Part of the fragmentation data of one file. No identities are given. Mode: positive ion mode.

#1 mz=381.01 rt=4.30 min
52.20 16
58.63 15
66.84 17
68.68 15
136.50 18
154.63 16
183.37 16
216.17 100
381.00 26

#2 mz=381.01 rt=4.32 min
55.60 72
59.79 66
81.71 78
111.11 92
116.86 78
145.02 83
176.37 100
217.53 79
219.99 86

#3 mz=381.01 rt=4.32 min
50.41 17
56.36 16
63.15 17
65.18 19
85.89 24
99.57 21
127.56 19
163.74 22
216.17 100
304.24 24
332.55 21
381.01 36

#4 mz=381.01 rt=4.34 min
56.21 87
56.36 88
83.88 82
92.98 77
176.94 88
186.37 96
194.03 93
340.69 100
340.74 86

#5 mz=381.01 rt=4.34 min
53.19 77
55.84 76
60.24 100
70.71 87
127.79 87
150.85 91
179.90 87
221.12 100
267.43 86

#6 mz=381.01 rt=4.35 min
55.73 28
60.38 23
62.71 27
65.80 27
72.85 33
216.16 60
216.19 100
290.58 29
304.24 40
381.00 64

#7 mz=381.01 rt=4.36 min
50.57 65
52.71 60
53.30 65
62.46 72
71.73 71
93.90 62
221.13 100

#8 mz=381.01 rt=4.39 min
50.63 21
64.48 23
88.71 22
115.00 21
132.43 23
193.23 24
216.17 100
229.88 23
292.27 26
381.00 27

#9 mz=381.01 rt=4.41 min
53.51 51
54.44 51
63.67 68
72.72 58
84.01 68
98.91 61
119.11 55
119.14 59
123.01 80
202.32 66
221.13 100
268.63 64

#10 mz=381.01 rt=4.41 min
52.90 80
56.32 86
61.16 81
66.26 73
70.16 86
71.24 76
84.10 79
86.10 84
89.88 80
221.13 100
249.71 80

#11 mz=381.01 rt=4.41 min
53.02 15
54.61 19
67.56 18
69.68 17
74.35 17
75.61 18
77.07 19
77.33 16
147.33 21
206.89 19
216.18 100
222.67 18
304.89 18
318.02 17

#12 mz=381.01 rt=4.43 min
69.05 77
79.16 94
103.79 84
155.20 82
211.45 87
242.15 90
267.03 100
345.01 95
356.29 95

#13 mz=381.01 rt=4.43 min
53.28 66
54.05 67
63.58 71
90.04 86
97.91 70
149.63 91
221.12 100

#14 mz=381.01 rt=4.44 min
51.38 18
52.10 19
86.32 20
89.80 19
174.72 17
183.88 19
216.16 18
216.18 100
304.24 19

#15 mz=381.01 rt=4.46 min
53.96 52
56.55 55
60.72 49
61.52 64
62.36 49
73.48 54
109.43 56
132.32 57
221.13 100

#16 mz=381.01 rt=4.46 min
51.17 13
54.69 18
58.68 14
175.36 17
183.67 19
216.18 100
322.62 18
342.83 21
381.01 23

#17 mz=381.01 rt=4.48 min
50.69 75
60.74 77
62.38 80
100.80 100
108.28 90
120.34 80
131.81 83
136.31 94
139.60 85
207.38 94
321.37 96

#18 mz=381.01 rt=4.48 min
67.36 17
93.97 17
94.43 17
117.97 16
195.27 18
216.17 100
287.38 17

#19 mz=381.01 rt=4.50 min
53.28 87
58.38 91
60.03 100
96.74 87
112.23 97
119.43 89
128.12 89
133.03 100
141.09 93
279.28 97
304.23 100

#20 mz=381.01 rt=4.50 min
51.35 66
55.44 68
70.79 69
72.68 61
100.53 65
101.40 53
221.12 100
227.12 62
257.19 72
288.59 65

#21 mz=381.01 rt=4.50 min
50.67 31
52.68 23
68.33 29
73.64 31
78.08 26
84.08 28
122.77 27
151.61 33
216.17 100
216.19 76

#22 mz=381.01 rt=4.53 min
86.10 26
87.04 29
177.16 26
216.19 100
245.57 25
280.87 24
315.08 25

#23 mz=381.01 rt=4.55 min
51.45 60
60.11 53
90.63 49
92.09 55
107.58 56
151.20 60
163.27 61
185.87 57
221.12 100

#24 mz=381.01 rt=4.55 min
64.87 15
81.15 14
125.13 18
216.18 100
222.31 17
304.24 19
381.01 30

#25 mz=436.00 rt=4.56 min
79.93 75
93.96 78
160.16 88
166.94 97
207.04 74
221.12 100
262.47 71
291.42 87
350.49 81
388.35 85

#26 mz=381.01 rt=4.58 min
68.26 56
82.51 66
82.97 61
148.56 63
196.65 74
221.12 100
285.49 62

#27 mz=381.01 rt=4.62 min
54.83 66
60.69 74
62.05 76
100.81 73
149.32 70
202.14 79
221.12 100
229.13 74
261.98 83

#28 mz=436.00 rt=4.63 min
56.12 64
62.16 58
65.04 71
71.01 62
76.29 68
128.38 64
221.13 100
238.91 77

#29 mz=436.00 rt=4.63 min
63.72 75
76.23 89
94.50 86
140.42 88
203.93 97
278.78 100

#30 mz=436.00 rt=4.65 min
68.41 83
75.41 70
77.07 82
83.32 82
85.09 81
165.80 82
268.41 79
363.10 100

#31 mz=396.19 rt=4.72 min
63.96 12
65.69 12
70.57 12
84.08 100
110.10 51
118.07 55
121.06 85
128.11 21
158.10 21
240.92 20
257.85 14
266.30 13

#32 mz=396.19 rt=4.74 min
56.05 16
70.78 14
71.09 16
84.08 25
85.04 13
121.06 20
128.11 24
138.09 24
143.21 14
158.10 19
164.45 13
186.09 22
216.03 89
360.17 63
367.18 15
378.18 100
390.27 16

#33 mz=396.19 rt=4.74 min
56.02 22
73.21 23
84.08 55
110.10 33
121.03 32
121.06 53
128.11 100
146.06 29
158.10 51
186.09 46
221.13 37
360.17 29
378.18 42

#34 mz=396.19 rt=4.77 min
55.06 23
71.25 24
84.08 100
118.06 48
119.65 23
121.06 28
163.18 24
250.06 38
295.39 25
375.64 29

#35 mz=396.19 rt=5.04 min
50.74 3
70.07 4
112.99 3
115.18 3
120.04 7
132.04 32
146.06 8
160.08 7
160.11 100
176.80 4
178.12 3
188.11 31
209.09 26
216.01 12
216.04 7
233.13 60
249.12 89
329.87 4

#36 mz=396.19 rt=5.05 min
52.71 5
56.05 9
58.07 7
70.07 33
71.07 9
74.06 17
82.07 5
96.08 9
107.20 5
118.07 17
120.04 37
130.06 9
132.04 100
146.06 27
160.11 32
169.81 5
221.12 7
280.06 5

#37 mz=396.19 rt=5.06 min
87.65 5
97.72 4
116.31 5
121.03 6
121.06 5
132.04 34
146.06 7
160.11 100
188.11 41
209.09 26
216.03 24
233.13 69
249.12 81

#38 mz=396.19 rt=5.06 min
56.05 10
58.07 6
70.07 9
71.07 6
74.06 10
96.08 9
114.09 7
120.04 12
121.03 6
130.07 6
132.04 71
146.06 30
148.04 6
160.11 100
233.13 45
249.12 41
297.75 6
314.52 6

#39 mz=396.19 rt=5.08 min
78.82 7
87.52 8
113.57 9
124.56 9
132.04 46
146.06 11
160.11 100
188.11 18
221.13 9
233.13 51
249.12 53

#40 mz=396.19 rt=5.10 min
61.93 7
62.79 7
132.04 38
146.06 10
160.11 100
188.11 20
209.09 16
216.02 49
233.13 72
249.12 78
269.21 8
304.25 11
392.95 9

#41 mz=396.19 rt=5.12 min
61.58 21
78.16 15
81.50 16
91.10 19
115.02 14
120.04 28
125.25 15
132.04 100
146.06 19
160.11 25
221.11 26
330.78 19
351.64 15
389.02 16

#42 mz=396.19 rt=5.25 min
63.94 5
79.52 5
100.05 5
120.04 5
132.04 20
146.06 8
147.74 5
160.11 100
162.34 5
188.11 53
209.09 29
216.02 32
226.80 5
233.13 67
249.12 86
253.46 6
304.26 6

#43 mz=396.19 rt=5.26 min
70.07 15
71.07 6
74.06 13
96.08 8
104.05 7
108.40 6
118.06 27
120.04 32
130.07 8
132.04 100
146.06 28
160.11 38
284.65 8

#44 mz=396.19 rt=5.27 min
56.05 9
70.07 22
74.06 7
96.08 9
114.09 7
120.04 24
121.03 7
130.07 5
132.04 86
146.06 28
146.08 5
148.04 8
160.11 100
188.11 5
209.09 5
221.12 5
233.13 51
249.12 49

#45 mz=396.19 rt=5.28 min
55.05 5
55.82 5
58.07 5
70.07 27
71.07 5
74.06 8
96.08 9
103.05 5
104.05 7
118.07 17
119.73 4
120.04 33
121.03 8
130.07 19
132.04 100
146.06 21
160.11 36
261.42 5

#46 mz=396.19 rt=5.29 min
54.07 4
79.21 4
120.04 5
132.04 30
146.06 5
160.11 100
161.08 5
188.11 34
209.09 31
216.03 20
217.10 4
233.13 56
249.12 65
304.26 5

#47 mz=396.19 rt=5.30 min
58.34 5
70.07 20
75.65 5
80.86 5
89.36 5
96.08 7
120.04 31
121.03 12
132.04 65
145.56 5
146.06 21
160.11 100
188.11 10
209.09 7
221.11 8
233.13 55
248.61 5
249.12 31

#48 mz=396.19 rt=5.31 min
56.05 8
58.07 9
65.06 8
65.60 7
70.07 29
71.07 8
77.37 7
82.06 9
106.09 7
118.07 9
120.04 40
132.04 100
146.06 31
158.46 7
160.11 36
179.94 7
324.79 8

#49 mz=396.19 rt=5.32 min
56.05 9
70.06 8
74.06 7
83.55 7
85.81 7
94.32 8
120.04 25
124.98 9
132.04 64
133.68 7
146.06 30
160.11 100
188.11 10
221.11 10
233.13 60
249.12 38
274.72 8
385.25 8

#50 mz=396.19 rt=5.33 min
56.05 17
64.05 11
69.41 12
70.07 25
96.08 19
97.56 13
104.05 16
110.73 12
118.07 19
120.04 56
130.07 15
132.04 100
146.06 57
148.43 12
160.11 54
167.06 14
180.05 14
364.69 12

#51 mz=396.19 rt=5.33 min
97.06 5
120.04 7
132.04 33
146.06 7
156.84 5
160.11 100
188.11 33
209.09 21
216.04 23
233.13 48
249.12 60
364.05 6

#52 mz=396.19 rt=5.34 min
50.33 8
56.05 12
60.52 8
66.80 9
69.57 9
70.07 14
99.97 9
120.04 15
121.03 10
125.30 9
132.04 72
146.06 11
160.11 100
164.18 9
191.29 9
233.13 34
233.85 10
249.12 37

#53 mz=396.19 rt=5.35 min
51.76 9
63.74 7
65.76 7
70.07 11
74.06 16
93.02 12
120.04 19
132.04 100
146.06 17
160.11 41
167.49 9
221.11 9

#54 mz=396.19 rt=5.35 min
120.04 7
132.04 15
138.93 7
160.11 100
188.11 27
192.75 7
209.09 11
216.02 33
221.17 7
233.13 43
249.12 52
304.26 10
352.92 7

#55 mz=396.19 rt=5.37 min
52.69 9
65.90 9
118.06 16
120.04 41
132.04 100
133.69 9
146.06 17
160.11 40
206.94 10
211.41 10
221.11 14
265.84 10
302.16 10
324.73 12

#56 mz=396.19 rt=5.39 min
78.54 8
84.03 9
102.07 10
115.57 8
120.04 32
128.69 8
132.04 74
146.06 13
160.11 100
177.45 8
233.13 33
249.12 20

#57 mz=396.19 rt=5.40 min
74.06 11
87.20 9
120.04 43
124.32 11
132.04 100
146.06 15
160.11 40
196.31 10
221.11 19
275.76 9

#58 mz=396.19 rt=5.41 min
51.00 7
55.13 8
63.23 6
68.64 7
97.56 7
120.04 11
132.04 37
143.99 9
146.06 7
160.11 100
176.21 8
188.11 31
209.09 15
216.02 46
233.13 46
249.12 63
304.26 8

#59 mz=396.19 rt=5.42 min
76.13 9
87.50 10
95.86 9
111.18 9
120.04 39
132.04 64
146.06 16
160.11 100
221.11 14
233.13 19
249.12 22

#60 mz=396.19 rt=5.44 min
70.10 6
70.71 6
77.72 7
82.61 7
84.50 6
84.95 6
121.06 8
132.04 11
160.11 100
188.11 60
202.86 7
203.85 7
209.09 33
210.66 7
216.03 42
233.13 53
249.12 77
304.24 9

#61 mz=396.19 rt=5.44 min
70.07 10
110.15 9
113.15 9
115.93 10
120.04 12
132.04 69
146.06 34
160.11 100
233.13 16
234.10 10
235.01 11
249.12 41
279.33 9

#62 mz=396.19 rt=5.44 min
54.34 12
70.07 24
72.86 12
114.24 14
119.79 13
120.04 15
132.04 100
146.06 21
160.11 28
341.77 14

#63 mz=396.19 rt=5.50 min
77.05 8
95.05 9
121.06 43
123.45 9
132.04 54
138.09 10
146.06 17
160.11 100
188.11 14
206.93 9
232.41 9
233.13 15
237.92 9
249.12 33
278.60 9
337.87 9
366.29 9
379.02 9

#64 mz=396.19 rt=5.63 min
68.98 9
86.97 8
120.04 15
132.04 53
146.06 21
160.11 100
188.58 10
201.14 17
221.11 11
233.13 12
249.12 15
317.81 10

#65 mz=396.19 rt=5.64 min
69.10 7
75.97 6
76.30 6
120.04 8
121.57 6
132.04 36
160.11 94
188.11 35
201.14 100
209.09 22
216.01 22
217.13 32
233.13 40
244.82 6
249.12 46
307.13 8
362.18 21
363.19 69

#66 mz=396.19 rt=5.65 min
70.07 6
95.05 3
120.04 4
132.04 33
144.08 5
146.06 4
160.11 44
172.11 3
188.11 4
189.10 4
201.14 100
209.09 4
233.13 10
249.12 11
304.25 3
307.13 4
348.17 12
363.19 4

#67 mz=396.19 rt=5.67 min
70.07 6
120.04 6
132.04 14
144.08 7
145.08 3
146.06 4
160.11 32
172.11 7
188.11 6
189.10 2
199.12 3
201.14 100
217.13 7
233.13 7
249.12 8
307.13 6
348.17 14
363.19 4

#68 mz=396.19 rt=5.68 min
70.07 42
118.06 12
120.04 10
130.06 28
132.04 100
132.07 9
144.08 32
145.08 29
146.06 20
157.09 8
158.10 20
159.09 43
160.11 61
169.09 9
170.10 40
172.11 80
184.11 38
201.14 96

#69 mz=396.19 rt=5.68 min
70.07 2
120.04 6
132.04 9
144.08 6
146.06 2
160.11 25
188.11 10
199.12 2
201.14 100
209.09 7
216.02 9
217.13 22
233.13 14
249.12 11
307.13 14
348.17 13
362.19 24
363.19 69

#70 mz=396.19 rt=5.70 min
70.07 6
120.04 5
132.04 11
144.08 7
145.08 4
160.11 23
172.11 6
188.11 7
189.10 5
201.14 100
233.13 4
307.13 9
348.17 15
362.18 2
363.19 5

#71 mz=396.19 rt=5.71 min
70.06 2
120.04 3
132.04 6
144.08 9
146.06 2
160.11 20
188.11 12
199.12 2
201.14 100
216.02 8
217.13 27
233.13 12
249.12 7
307.13 13
348.17 12
362.19 23
363.19 70

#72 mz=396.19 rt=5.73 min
120.04 3
144.08 8
148.04 2
160.11 14
188.11 12
199.12 2
201.14 100
209.09 3
216.03 12
217.13 21
226.36 2
233.13 11
249.12 7
284.40 2
307.13 15
348.17 13
362.19 19
363.19 66

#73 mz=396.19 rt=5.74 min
70.06 3
132.04 4
144.08 4
145.08 2
160.11 18
172.11 4
188.11 2
189.10 2
199.12 2
201.14 100
217.13 3
233.13 2
307.13 3
348.17 12
362.19 3
363.19 4

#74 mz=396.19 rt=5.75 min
70.07 18
90.95 12
92.50 13
118.06 15
120.04 13
130.06 17
132.04 62
144.05 13
144.08 22
145.08 16
158.10 13
159.09 24
160.11 40
170.10 20
172.11 71
184.11 24
201.14 100
349.86 11
